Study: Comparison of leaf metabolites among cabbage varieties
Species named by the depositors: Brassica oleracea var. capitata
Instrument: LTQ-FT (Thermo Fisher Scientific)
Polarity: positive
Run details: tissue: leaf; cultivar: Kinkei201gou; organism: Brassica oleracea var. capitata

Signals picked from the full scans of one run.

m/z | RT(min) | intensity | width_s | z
380.032 | 4.94 | 1.5e4 | 14 | 1
311.001 | 5.10 | 5.0e4 | 10 | 1
609.238 | 5.12 | 5.5e4 | 17 | -
811.402 | 5.12 | 4.9e4 | 8 | -
810.339 | 5.12 | 4.8e4 | 11 | 2
810.455 | 5.12 | 3.8e4 | 8 | 2
1115.056 | 5.12 | 3.6e4 | 31 | 1
641.271 | 5.12 | 2.6e4 | 22 | -
834.410 | 5.12 | 2.6e4 | 14 | -
541.282 | 5.12 | 2.3e4 | 20 | -
1102.635 | 5.12 | 1.8e4 | 14 | -
609.229 | 5.12 | 1.7e4 | 5 | -
609.314 | 5.12 | 1.6e4 | 17 | -
376.043 | 5.12 | 1.6e4 | 12 | -
377.041 | 5.12 | 1.5e4 | 16 | 1
309.986 | 5.12 | 1.4e4 | 22 | -
1124.722 | 5.12 | 1.4e4 | 76 | -
534.938 | 5.12 | 1.1e4 | 11 | -
810.476 | 5.12 | 9.8e3 | 23 | -
829.390 | 5.12 | 9.6e3 | 26 | 2
1081.226 | 5.12 | 8.7e3 | 12 | -
1101.555 | 5.12 | 8.5e3 | 9 | -
236.184 | 5.15 | 2.4e4 | 7 | -
1123.719 | 5.22 | 2.0e4 | 64 | -
1362.771 | 5.22 | 1.7e4 | 26 | -
610.240 | 5.22 | 1.1e4 | 12 | -
540.947 | 5.30 | 5.3e4 | 17 | -
235.176 | 5.30 | 3.3e4 | 17 | 1
818.397 | 5.30 | 1.7e4 | 8 | 2
1104.708 | 5.30 | 1.6e4 | 21 | -
376.029 | 5.30 | 1.2e4 | 8 | -
835.412 | 5.30 | 1.1e4 | 23 | -
570.827 | 5.30 | 8.6e3 | 27 | -
821.389 | 5.30 | 7.5e3 | 26 | -
265.954 | 5.32 | 6.1e4 | 15 | -
818.917 | 5.32 | 4.7e4 | 8 | -
1360.761 | 5.32 | 3.6e4 | 13 | -
311.992 | 5.32 | 2.6e4 | 14 | -
811.442 | 5.32 | 2.6e4 | 20 | -
1101.616 | 5.32 | 2.1e4 | 14 | 1
1115.555 | 5.32 | 2.1e4 | 14 | -
311.988 | 5.32 | 2.0e4 | 6 | 1
1120.729 | 5.32 | 1.7e4 | 12 | -
377.042 | 5.32 | 1.6e4 | 12 | -
313.992 | 5.32 | 1.4e4 | 9 | -
821.910 | 5.32 | 1.3e4 | 51 | -
818.369 | 5.32 | 1.1e4 | 15 | -
1101.768 | 5.32 | 1.0e4 | 12 | 1
265.948 | 5.32 | 9.2e3 | 6 | -
834.895 | 5.32 | 8.2e3 | 5 | -
608.275 | 5.32 | 8.1e3 | 27 | -
376.034 | 5.35 | 1.5e4 | 9 | -
269.948 | 5.35 | 1.4e4 | 8 | -
811.460 | 5.35 | 8.2e3 | 15 | -
269.947 | 5.66 | 9.9e3 | 9 | -
1360.762 | 5.68 | 4.6e4 | 7 | 2
641.271 | 5.68 | 4.1e4 | 7 | -
380.032 | 5.68 | 3.5e4 | 7 | -
1115.557 | 5.68 | 3.4e4 | 7 | -
534.937 | 5.68 | 3.0e4 | 13 | -
311.992 | 5.68 | 2.9e4 | 7 | -
834.409 | 5.68 | 2.5e4 | 7 | 2
570.326 | 5.68 | 2.4e4 | 11 | -
818.399 | 5.68 | 2.3e4 | 9 | -
579.270 | 5.68 | 2.0e4 | 7 | -
1495.741 | 5.68 | 1.5e4 | 7 | -
309.986 | 5.68 | 1.4e4 | 9 | -
829.390 | 5.68 | 1.3e4 | 13 | -
1080.556 | 5.68 | 1.2e4 | 13 | 3
818.897 | 5.68 | 1.1e4 | 6 | -
818.875 | 5.68 | 1.1e4 | 7 | -
223.547 | 5.68 | 9.5e3 | 9 | -
1279.557 | 5.68 | 8.7e3 | 13 | -
607.243 | 5.68 | 8.6e3 | 9 | -
1125.542 | 5.68 | 8.6e3 | 9 | 2
1125.761 | 5.68 | 7.5e3 | 16 | -
1335.872 | 5.71 | 8.3e3 | 44 | -
609.238 | 5.89 | 4.3e4 | 8 | 1
1361.771 | 5.89 | 4.2e4 | 8 | -
540.613 | 5.89 | 3.9e4 | 8 | -
810.439 | 5.89 | 3.9e4 | 8 | 1
810.338 | 5.89 | 3.0e4 | 8 | 2
312.998 | 5.89 | 2.5e4 | 8 | -
834.411 | 5.89 | 1.9e4 | 8 | 2
309.986 | 5.89 | 1.1e4 | 9 | -
540.611 | 6.06 | 4.7e4 | 11 | -
810.339 | 6.06 | 3.1e4 | 7 | 2
1360.763 | 6.06 | 3.1e4 | 6 | 2
1114.554 | 6.06 | 2.7e4 | 6 | -
811.901 | 6.06 | 1.5e4 | 11 | -
818.396 | 6.06 | 1.5e4 | 7 | 2
812.421 | 6.06 | 1.4e4 | 6 | -
1080.895 | 6.06 | 1.3e4 | 11 | -
269.948 | 6.06 | 1.3e4 | 7 | -
376.035 | 6.13 | 5.9e4 | 11 | -
1101.618 | 6.13 | 2.7e4 | 9 | -
810.959 | 6.13 | 2.4e4 | 9 | -
235.184 | 6.13 | 1.5e4 | 18 | -
609.222 | 6.16 | 1.2e4 | 11 | -
223.544 | 6.16 | 9.6e3 | 9 | -
543.132 | 6.18 | 5.5e4 | 7 | -
520.181 | 6.18 | 4.0e4 | 7 | -
147.076 | 6.18 | 2.2e4 | 7 | -
427.092 | 6.21 | 3.7e4 | 7 | -
385.145 | 6.21 | 3.1e4 | 7 | -
379.038 | 6.21 | 2.8e4 | 10 | -
556.167 | 6.25 | 5.0e4 | 5 | -
380.031 | 6.25 | 3.7e4 | 12 | -
385.109 | 6.25 | 3.0e4 | 5 | -
727.225 | 6.25 | 2.3e4 | 10 | -
204.086 | 6.25 | 1.6e4 | 10 | -
203.150 | 6.27 | 3.8e4 | 6 | -
174.075 | 6.27 | 3.0e4 | 4 | -
361.134 | 6.27 | 1.8e4 | 8 | -
249.206 | 6.27 | 1.7e4 | 4 | -
1189.434 | 6.30 | 4.8e4 | 8 | -
1140.654 | 6.30 | 2.8e4 | 18 | -
494.137 | 6.35 | 1.6e4 | 25 | -
381.070 | 6.38 | 4.8e4 | 21 | -
446.186 | 6.38 | 2.9e4 | 6 | -
249.205 | 6.38 | 2.3e4 | 13 | -
441.100 | 6.38 | 1.8e4 | 9 | -
276.117 | 6.40 | 5.6e4 | 10 | -
432.170 | 6.40 | 3.7e4 | 12 | -
836.270 | 6.40 | 3.2e4 | 9 | -
783.217 | 6.40 | 2.4e4 | 14 | -
462.182 | 6.40 | 1.7e4 | 14 | -
157.097 | 6.43 | 5.1e4 | 7 | -
543.132 | 6.43 | 5.0e4 | 9 | -
458.181 | 6.43 | 4.8e4 | 7 | -
505.176 | 6.43 | 4.7e4 | 7 | -
1027.355 | 6.43 | 4.5e4 | 5 | -
832.292 | 6.43 | 3.7e4 | 10 | -
723.181 | 6.43 | 2.5e4 | 14 | -
649.217 | 6.43 | 2.4e4 | 9 | -
523.186 | 6.43 | 2.3e4 | 14 | -
490.170 | 6.47 | 5.8e4 | 14 | -
652.229 | 6.47 | 4.2e4 | 6 | -
705.184 | 6.47 | 2.9e4 | 9 | -
223.546 | 6.47 | 1.8e4 | 22 | -
381.087 | 6.47 | 1.6e4 | 18 | -
380.032 | 6.49 | 5.5e4 | 7 | -
1386.497 | 6.49 | 5.3e4 | 10 | -
707.221 | 6.49 | 2.9e4 | 15 | -
723.162 | 6.49 | 2.8e4 | 17 | -
846.309 | 6.52 | 5.9e4 | 7 | -
335.062 | 6.52 | 4.3e4 | 7 | -
377.041 | 6.52 | 3.4e4 | 18 | -
264.075 | 6.52 | 2.2e4 | 8 | -
264.062 | 6.52 | 1.5e4 | 7 | -
494.146 | 6.52 | 1.1e4 | 12 | -
236.184 | 6.55 | 3.8e4 | 14 | -
383.077 | 6.55 | 3.4e4 | 24 | -
432.171 | 6.55 | 3.0e4 | 7 | -
161.092 | 6.55 | 2.3e4 | 6 | -
965.331 | 6.55 | 2.0e4 | 7 | -
246.060 | 6.55 | 1.7e4 | 8 | -
380.022 | 6.55 | 1.1e4 | 20 | -
489.192 | 6.58 | 3.8e4 | 9 | -
222.097 | 6.58 | 2.1e4 | 28 | -
335.056 | 6.58 | 1.9e4 | 5 | -
365.105 | 6.58 | 1.7e4 | 15 | -
476.161 | 6.60 | 3.0e4 | 31 | -
576.224 | 6.63 | 3.2e4 | 5 | -
249.206 | 6.63 | 2.9e4 | 11 | -
294.264 | 6.63 | 1.4e4 | 15 | -
1140.654 | 6.66 | 3.1e4 | 20 | -
360.155 | 6.66 | 2.1e4 | 18 | -
147.076 | 6.66 | 1.9e4 | 12 | -
266.232 | 6.70 | 2.1e4 | 14 | -
540.612 | 6.70 | 2.0e4 | 14 | -
378.039 | 6.72 | 2.3e4 | 24 | -
263.018 | 6.72 | 1.5e4 | 8 | -
625.275 | 6.72 | 1.4e4 | 13 | -
376.090 | 6.72 | 1.0e4 | 10 | -
1139.651 | 6.75 | 5.7e4 | 22 | -
263.014 | 6.75 | 4.9e4 | 13 | -
571.234 | 6.75 | 4.8e4 | 8 | -
609.269 | 6.75 | 3.4e4 | 20 | -
242.086 | 6.75 | 3.3e4 | 18 | -
265.014 | 6.75 | 1.5e4 | 13 | -
609.302 | 6.75 | 1.5e4 | 18 | -
610.211 | 6.75 | 9.9e3 | 8 | -
1118.645 | 6.75 | 8.4e3 | 10 | -
325.113 | 6.78 | 5.5e4 | 8 | -
242.077 | 6.78 | 4.0e4 | 8 | -
225.060 | 6.78 | 3.5e4 | 14 | -
379.038 | 6.78 | 3.4e4 | 25 | -
263.012 | 6.78 | 3.2e4 | 13 | -
487.069 | 6.78 | 2.2e4 | 12 | -
611.287 | 6.78 | 2.2e4 | 18 | -
242.083 | 6.78 | 2.0e4 | 22 | -
382.029 | 6.78 | 1.2e4 | 12 | -
1118.721 | 6.80 | 5.0e4 | 15 | 1
207.050 | 6.80 | 1.2e4 | 8 | -
236.184 | 6.83 | 3.1e4 | 23 | -
198.185 | 6.83 | 1.0e4 | 8 | -
249.206 | 6.85 | 3.4e4 | 30 | -
381.035 | 6.85 | 1.9e4 | 39 | -
348.069 | 6.88 | 4.2e4 | 18 | -
